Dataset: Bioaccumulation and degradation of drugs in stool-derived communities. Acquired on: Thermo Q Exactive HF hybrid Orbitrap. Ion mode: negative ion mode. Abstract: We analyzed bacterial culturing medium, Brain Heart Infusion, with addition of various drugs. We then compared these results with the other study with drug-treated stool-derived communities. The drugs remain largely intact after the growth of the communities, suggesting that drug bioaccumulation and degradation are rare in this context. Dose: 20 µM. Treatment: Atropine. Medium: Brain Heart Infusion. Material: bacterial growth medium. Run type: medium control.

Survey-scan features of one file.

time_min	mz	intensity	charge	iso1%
2.21	127.869	2.5e5	-	-
2.21	491.215	2.4e5	-	-
2.21	233.060	2.4e5	-	-
2.21	295.052	2.3e5	-	-
2.21	407.207	2.3e5	-	-
2.21	359.146	2.3e5	-	-
2.21	383.194	2.1e5	-	-
2.21	505.194	2.0e5	-	-
2.21	197.057	1.9e5	-	-
2.21	74.535	1.9e5	-	-
2.21	241.083	1.7e5	-	-
2.21	351.189	1.7e5	-	-
2.21	369.107	1.5e5	-	-
2.21	415.163	1.3e5	-	-
2.21	512.273	1.3e5	-	-
2.22	356.129	1.5e6	1	16
2.22	564.260	1.5e6	1	32
2.22	80.974	1.1e6	-	-
2.22	427.220	9.9e5	-	-
2.22	177.040	9.5e5	-	-
2.22	687.421	8.7e5	1	39
2.22	132.946	8.4e5	-	-
2.22	230.115	8.2e5	-	-
2.22	159.845	5.4e5	-	-
2.22	127.025	5.2e5	-	-
2.22	94.924	4.9e5	-	-
2.22	116.071	4.9e5	-	-
2.22	116.017	4.8e5	-	-
2.22	407.113	4.0e5	-	-
2.22	272.125	4.0e5	-	-
2.22	482.299	3.9e5	-	-
2.22	301.069	3.8e5	-	-
2.22	168.832	3.7e5	-	-
2.22	234.044	3.7e5	-	-
2.22	230.067	3.5e5	-	-
2.22	183.015	3.1e5	-	-
2.22	352.128	3.0e5	-	-
2.22	293.091	2.8e5	-	-
2.22	134.864	2.4e5	-	-
2.22	333.131	2.3e5	-	-
2.22	348.193	2.1e5	-	-
2.22	285.146	2.0e5	-	-
2.22	83.530	2.0e5	-	-
2.22	256.059	2.0e5	-	-
2.22	66.284	2.0e5	-	-
2.22	185.031	1.9e5	-	-
2.22	66.283	1.7e5	-	-
2.22	172.830	1.6e5	-	-
2.22	353.112	1.5e5	-	-
2.22	132.071	1.4e5	-	-
2.23	208.934	1.5e6	-	-
2.23	453.195	1.0e6	-	-
2.23	417.218	8.6e5	-	-
2.23	338.167	7.2e5	-	-
2.23	174.946	6.3e5	-	-
2.23	557.332	6.3e5	-	-
2.23	372.144	5.2e5	-	-
2.23	230.153	4.3e5	-	-
2.23	651.325	3.6e5	-	-
2.23	274.141	3.5e5	-	-
2.23	246.098	3.5e5	-	-
2.23	285.076	3.3e5	-	-
2.23	185.165	3.2e5	-	-
2.23	227.033	3.2e5	-	-
2.23	236.929	3.2e5	-	-
2.23	134.943	2.4e5	-	-
2.23	219.008	2.2e5	-	-
2.23	270.146	2.2e5	-	-
2.23	455.192	2.1e5	-	-
2.23	83.529	2.0e5	-	-
2.23	384.169	1.8e5	-	-
2.23	310.118	1.6e5	-	-
2.23	371.230	1.4e5	-	-
2.24	160.805	1.3e6	-	-
2.24	134.894	1.1e6	-	-
2.24	290.139	7.6e5	-	-
2.24	326.116	5.9e5	-	-
2.24	429.182	4.7e5	-	-
2.24	261.055	3.9e5	-	-
2.24	328.113	3.6e5	-	-
2.24	136.891	3.1e5	-	-
2.24	292.136	2.2e5	-	-
2.24	374.140	2.1e5	-	-
2.24	264.099	2.0e5	-	-
2.24	468.247	1.5e5	-	-
2.24	153.868	9.8e5	-	-
2.24	368.102	5.8e5	-	-
2.24	332.125	5.3e5	-	-
2.24	327.135	5.1e5	-	-
2.24	87.972	3.6e5	-	-
2.24	89.969	2.8e5	-	-
2.24	370.099	2.0e5	-	-
2.24	172.957	1.7e5	-	-
2.25	82.971	1.4e6	-	-
2.25	329.127	9.2e5	1	23
2.25	227.069	6.9e5	-	-
2.25	155.865	6.4e5	-	-
2.25	142.972	4.3e5	-	-
2.25	72.942	4.1e5	-	-
2.25	140.975	3.4e5	-	-
2.25	195.976	3.2e5	-	-
2.25	279.099	2.9e5	-	-
2.25	193.979	2.2e5	-	-
2.25	160.061	1.5e5	-	-
2.26	117.018	1.4e6	-	-
2.26	70.945	4.8e5	-	-
2.26	373.177	4.2e5	-	-
2.26	215.082	3.8e5	-	-
2.26	183.082	2.5e5	-	-
2.26	78.958	2.4e5	-	-
2.26	156.846	2.2e5	-	-
2.26	265.083	1.8e5	-	-
2.26	315.057	1.0e6	-	-
2.26	200.067	9.5e5	-	-
2.26	221.024	7.7e5	-	-
2.26	328.094	7.2e5	-	-
2.26	210.931	6.9e5	-	-
2.26	238.041	6.0e5	-	-
2.26	170.056	5.0e5	-	-
2.26	334.177	4.9e5	-	-
2.26	488.262	4.7e5	-	-
2.26	330.167	2.9e5	-	-
2.26	320.102	2.6e5	-	-
2.26	88.003	2.2e5	-	-
2.26	217.083	2.2e5	-	-
2.26	443.288	1.7e5	-	-
2.26	160.270	1.6e5	-	-
2.26	163.424	1.6e5	-	-
2.26	193.090	1.5e5	-	-
2.26	451.178	1.4e5	-	-
2.27	207.836	1.2e6	-	-
2.27	182.031	1.2e6	-	-
2.27	369.178	1.1e6	-	-
2.27	245.114	1.1e6	-	-
2.27	205.839	9.7e5	-	-
2.27	252.057	9.2e5	-	-
2.27	299.101	8.7e5	-	-
2.27	217.030	8.3e5	-	-
2.27	164.796	7.3e5	-	-
2.27	231.098	6.9e5	-	-
2.27	370.154	6.7e5	-	-
2.27	300.156	6.6e5	-	-
2.27	362.186	6.3e5	-	-
2.27	198.808	5.2e5	-	-
2.27	527.192	4.5e5	-	-
2.27	152.002	4.2e5	-	-
2.27	423.181	4.0e5	-	-
2.27	196.811	3.9e5	-	-
2.27	254.067	3.8e5	-	-
2.27	257.114	3.7e5	-	-
2.27	239.044	3.6e5	-	-
2.27	309.110	3.6e5	-	-
2.27	228.037	3.5e5	-	-
2.27	212.056	3.4e5	-	-
2.27	425.193	3.2e5	-	-
2.27	209.834	3.1e5	-	-
2.27	252.112	3.0e5	-	-
2.27	247.076	3.0e5	-	-
2.27	245.078	3.0e5	-	-
2.27	413.205	2.6e5	-	-
2.27	319.094	2.4e5	-	-
2.27	195.759	2.2e5	-	-
2.27	256.822	2.0e5	-	-
2.27	279.076	1.9e5	-	-
2.27	479.265	1.9e5	-	-
2.27	301.151	1.6e5	-	-
2.27	146.045	1.6e5	-	-
2.27	178.050	1.3e5	-	-
2.28	405.155	1.1e6	1	23
2.28	366.180	1.1e6	-	-
2.28	231.932	6.3e5	-	-
2.28	466.231	6.2e5	-	-
2.28	316.151	5.4e5	-	-
2.28	442.231	4.6e5	-	-
2.28	495.205	4.2e5	-	-
2.28	483.246	3.7e5	-	-
2.28	449.181	3.6e5	-	-
2.28	301.141	2.1e5	-	-
2.28	386.157	1.9e5	-	-
2.28	68.995	9.6e5	-	-
2.28	350.948	8.6e5	-	-
2.28	215.067	6.8e5	-	-
2.28	551.320	5.5e5	1	36
2.28	457.163	4.7e5	-	-
2.28	357.214	3.5e5	-	-
2.28	337.173	3.3e5	-	-
2.28	180.066	3.3e5	-	-
2.28	158.082	3.0e5	-	-
2.28	364.185	2.0e5	-	-
2.29	133.050	1.3e6	-	-
2.29	240.001	4.5e5	-	-
2.29	208.113	4.2e5	-	-
2.29	95.807	3.8e5	-	-
2.29	310.002	3.5e5	-	-
2.29	415.202	2.7e5	-	-
2.29	249.088	2.6e5	-	-
2.29	204.079	1.8e5	-	-
2.29	222.088	1.8e5	-	-
2.30	467.192	1.1e6	1	19
2.30	238.004	1.1e6	-	-
2.30	406.118	9.6e5	-	-
2.30	184.072	8.9e5	-	-
2.30	397.246	7.2e5	-	-
2.30	165.068	6.1e5	-	-
2.30	120.927	5.9e5	-	-
2.30	210.077	4.4e5	-	-
2.30	241.038	4.0e5	-	-
2.30	196.072	3.9e5	-	-
2.30	116.050	3.8e5	-	-
2.30	405.927	3.4e5	-	-
2.30	124.040	2.9e5	-	-
2.30	236.104	2.4e5	-	-
2.30	62.008	2.0e5	-	-
2.30	543.190	1.3e5	-	-
2.31	417.226	1.4e6	1	30
2.31	242.078	6.0e5	-	-
2.31	454.967	4.4e5	-	-
2.31	257.162	3.4e5	-	-
2.31	303.167	3.4e5	-	-
2.31	333.992	3.3e5	-	-
2.31	417.954	2.8e5	-	-
2.31	238.131	2.7e5	-	-
2.31	342.178	2.3e5	-	-
2.31	62.009	1.8e5	-	-
2.31	300.135	1.8e5	-	-
2.31	501.916	1.7e5	-	-
2.31	551.153	1.7e5	-	-
2.31	384.155	1.6e5	-	-
2.31	499.918	5.7e5	-	-
2.31	431.230	5.5e5	1	23
2.31	333.123	3.8e5	-	-
2.31	337.152	3.7e5	-	-
2.31	583.879	3.4e5	-	-
2.31	288.084	2.9e5	-	-
2.31	211.062	2.2e5	-	-
2.31	667.841	2.1e5	-	-
2.31	245.093	1.4e5	-	-
2.32	363.179	1.2e6	-	-
2.32	409.184	6.8e5	-	-
2.32	410.170	4.5e5	-	-
2.32	370.815	3.6e5	-	-
2.32	372.812	2.1e5	-	-
2.32	282.156	1.8e5	-	-
2.32	456.775	1.6e5	-	-
2.32	375.060	1.6e5	-	-
2.32	538.738	1.5e5	-	-
2.33	464.805	1.4e6	1	6
2.33	548.767	9.3e5	-	-
2.33	291.099	8.7e5	1	15
2.33	381.972	7.0e5	1	10
2.33	247.112	6.5e5	1	14
2.33	298.010	6.2e5	-	-
2.33	425.205	5.3e5	-	-
2.33	465.933	3.3e5	-	-
2.33	214.919	3.1e5	-	-
2.33	288.851	2.5e5	-	-
2.33	345.086	1.9e5	-	-
2.33	153.032	1.7e5	-	-
2.33	718.688	1.6e5	-	-
2.33	540.736	1.5e5	-	-
2.33	635.855	1.3e5	-	-
2.33	261.124	1.4e6	-	-
2.33	299.138	1.1e6	-	-
2.33	632.728	4.7e5	-	-
2.33	200.067	4.3e5	-	-
2.33	550.765	3.9e5	-	-
2.33	170.056	3.0e5	-	-
2.33	224.115	2.6e5	-	-
2.33	176.092	2.5e5	-	-
2.33	634.727	2.4e5	-	-
2.33	716.690	2.1e5	-	-
2.33	633.856	2.0e5	-	-
2.33	131.084	2.0e5	-	-
2.33	454.777	2.0e5	-	-
2.33	439.220	1.7e5	-	-
2.34	197.066	8.7e5	1	7
2.34	243.062	5.1e5	1	9
2.34	429.218	4.7e5	1	13
2.34	468.148	2.0e5	-	-
2.34	211.082	1.8e5	-	-
2.35	318.158	8.5e5	-	-
2.35	293.151	6.6e5	1	23
2.35	332.165	4.3e5	-	-
2.35	196.947	2.3e5	-	-
2.35	364.163	2.2e5	-	-
2.35	389.194	1.5e5	-	-
2.35	233.104	1.4e5	-	-
2.36	311.102	1.0e6	1	12
2.36	113.023	7.9e5	-	-
2.36	333.178	5.6e5	-	-
2.36	287.173	4.6e5	-	-
2.36	395.063	1.3e5	-	-
2.36	616.245	1.3e5	-	-
2.36	479.025	1.3e5	-	-
2.36	310.151	7.7e5	-	-
2.36	237.099	3.3e5	-	-
2.37	210.124	7.0e5	-	-
2.37	185.045	3.3e5	-	-
2.37	362.176	2.4e5	-	-
2.37	345.223	2.1e5	-	-
2.37	165.022	1.4e5	-	-
2.37	260.071	1.3e5	-	-
2.38	330.204	1.4e6	-	-
2.38	113.024	1.2e6	1	5
2.38	143.034	7.8e5	-	-
2.38	190.928	7.6e5	-	-
2.38	210.088	6.5e5	-	-
2.38	361.107	5.9e5	1	14
2.38	360.131	5.8e5	-	-
2.38	364.188	5.3e5	1	21
2.38	348.160	5.0e5	-	-
2.38	357.214	4.9e5	-	-
2.38	406.105	4.7e5	1	17
2.38	360.099	4.4e5	-	-
2.38	448.230	4.2e5	-	-
2.38	491.194	4.1e5	1	23
2.38	146.938	3.8e5	-	-
2.38	401.241	3.7e5	-	-
2.38	334.178	3.1e5	-	-
2.38	267.986	3.1e5	-	-
2.38	180.899	2.8e5	-	-
2.38	194.012	2.5e5	-	-
2.38	228.137	2.5e5	-	-
2.38	399.188	2.2e5	-	-
2.38	229.050	2.1e5	-	-
2.38	231.098	2.0e5	-	-
2.38	263.117	1.8e5	-	-
2.38	232.119	1.7e5	-	-
2.38	415.256	1.7e5	-	-
2.38	385.246	1.6e5	-	-
2.38	94.980	1.5e5	-	-
2.38	424.122	1.5e5	-	-
2.38	359.979	1.4e5	-	-
2.38	123.056	1.4e5	-	-
2.38	477.283	1.3e5	-	-
2.38	172.957	1.3e5	-	-
2.38	687.421	1.3e5	-	-
2.38	265.989	1.1e6	-	-
2.38	527.247	1.0e6	1	31
2.38	256.059	9.3e5	-	-
2.38	266.088	9.1e5	-	-
2.38	71.013	8.0e5	-	-
2.38	254.067	7.9e5	1	16
2.38	229.083	7.1e5	-	-
2.38	336.170	5.2e5	-	-
2.38	366.046	4.9e5	-	-
2.38	201.088	4.9e5	-	-
2.38	480.257	3.9e5	1	22
2.38	377.194	3.9e5	-	-
2.38	350.172	3.8e5	1	27
2.38	275.089	3.6e5	-	-
2.38	284.071	3.4e5	-	-
2.38	258.056	3.3e5	-	-
2.38	537.304	3.3e5	1	21
2.38	172.061	3.3e5	-	-
2.38	220.082	3.2e5	-	-
2.38	272.125	3.2e5	-	-
2.38	371.230	3.1e5	-	-
2.38	317.021	3.1e5	-	-
2.38	128.071	3.1e5	-	-
2.38	501.304	2.9e5	-	-
2.38	274.022	2.8e5	-	-
2.38	356.138	2.7e5	-	-
2.38	454.268	2.3e5	-	-
2.38	149.045	2.3e5	-	-
2.38	235.072	2.1e5	-	-
2.38	94.994	2.0e5	-	-
2.38	240.099	2.0e5	-	-
2.38	243.146	2.0e5	-	-
2.38	352.164	2.0e5	-	-
2.38	211.072	1.9e5	-	-
2.38	389.182	1.9e5	-	-
2.38	429.272	1.9e5	-	-
2.38	461.241	1.8e5	-	-
2.38	231.992	1.7e5	-	-
2.38	218.103	1.7e5	-	-
2.38	136.909	1.6e5	-	-
2.38	289.141	1.6e5	-	-
2.38	492.257	1.5e5	-	-
2.38	147.066	1.4e5	-	-
2.38	171.077	1.3e5	-	-
2.38	338.167	1.3e5	-	-
2.39	279.135	9.9e5	1	15
2.39	551.284	7.2e5	1	29
2.39	545.283	7.2e5	1	27
2.39	189.040	5.6e5	-	-
2.39	364.128	5.5e5	1	13
2.39	819.427	4.5e5	1	40
2.39	201.124	4.4e5	-	-
2.39	354.126	3.7e5	-	-
2.39	324.193	3.2e5	-	-
2.39	453.236	2.6e5	-	-
2.39	427.256	2.4e5	-	-
2.39	313.114	2.4e5	-	-
2.39	395.167	2.3e5	-	-
2.39	615.315	1.8e5	-	-
2.39	440.252	1.7e5	-	-
2.39	245.096	1.7e5	-	-
2.39	174.077	1.7e5	-	-
2.40	427.176	1.3e6	1	18
